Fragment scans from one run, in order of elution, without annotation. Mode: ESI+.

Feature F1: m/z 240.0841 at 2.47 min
intense (20-100%): 87.0440 158.0815 172.0970 240.0849. faint (0-5%): 194.0798.

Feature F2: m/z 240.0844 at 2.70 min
intense (20-100%): 87.0441 158.0814 172.0966. moderate (5-20%): 240.0831. faint (0-5%): 117.8621.

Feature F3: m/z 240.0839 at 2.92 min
intense (20-100%): 87.0441 158.0812 172.0970 240.0840. faint (0-5%): 126.8345.

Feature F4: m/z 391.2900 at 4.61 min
intense (20-100%): 149.0235. moderate (5-20%): 167.0342. faint (0-5%): 216.0319 297.8116.

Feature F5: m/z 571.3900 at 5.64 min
intense (20-100%): 248.1282 266.1384 284.1489. moderate (5-20%): 161.1330 205.1224 220.1334 308.1493 322.2011. faint (0-5%): 108.0442 133.1019 202.1238 204.1391 340.2118 447.3476.

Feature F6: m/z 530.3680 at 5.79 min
intense (20-100%): 193.0498 211.0604 267.1224. moderate (5-20%): 137.0597 165.0551 185.0811 285.1328. faint (0-5%): 81.0699 89.0595 95.0853 121.0647 149.0594 183.0648 186.0843 211.0401.

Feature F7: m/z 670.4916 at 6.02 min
intense (20-100%): 248.1281 250.1431 251.1469 294.1332 295.1369 312.1443 313.1479 610.4645. moderate (5-20%): 134.0959 137.9460 182.0817 202.1232 203.1259 210.0760 220.1331 221.1367 228.0862 249.1315 266.1389 267.1427 276.1228 284.1481 294.2065 340.2134 350.1953 351.1980 368.2062 382.2205 498.3459 544.5003. faint (0-5%): 121.0649 292.0257 322.1992.

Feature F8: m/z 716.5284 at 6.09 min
intense (20-100%): 221.0810 249.0757 267.0862 285.0965. moderate (5-20%): 177.0911 193.0864 195.1018 223.0969 239.0903 267.1123 397.2196 575.5056. faint (0-5%): 95.0852 175.0748 454.2892.

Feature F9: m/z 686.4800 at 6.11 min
intense (20-100%): 251.0913. moderate (5-20%): 205.0861 233.0813. faint (0-5%): 171.8199 189.0928 223.0977 251.3116 255.1345 269.1006 309.7204 381.2291 445.0552 553.4825 563.3761.

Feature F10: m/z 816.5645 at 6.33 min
intense (20-100%): 265.1072 283.1176 816.5585. moderate (5-20%): 219.1020 237.1123 247.0968 325.1227 751.3995. faint (0-5%): 78.9138 90.0490 338.3292 728.4237.

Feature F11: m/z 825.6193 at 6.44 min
intense (20-100%): 288.1591 306.1685 334.1649 352.1759. moderate (5-20%): 242.1533 260.1646 270.1496 316.1548. faint (0-5%): 216.9221 243.1381 244.1695 261.1485 298.1446 372.9597 464.3004 516.9586.

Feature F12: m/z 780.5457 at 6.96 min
intense (20-100%): 86.0966 146.9819 279.1341 391.2605 521.3927 597.4853 721.4782 780.5502. moderate (5-20%): 104.8974 149.9788 184.0741 273.2074 304.0049 409.2710 414.8959 575.5028 668.4700 735.5874.

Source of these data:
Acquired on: Q-Exactive
Sample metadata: run type: blank
Project: Corn Time Laps II
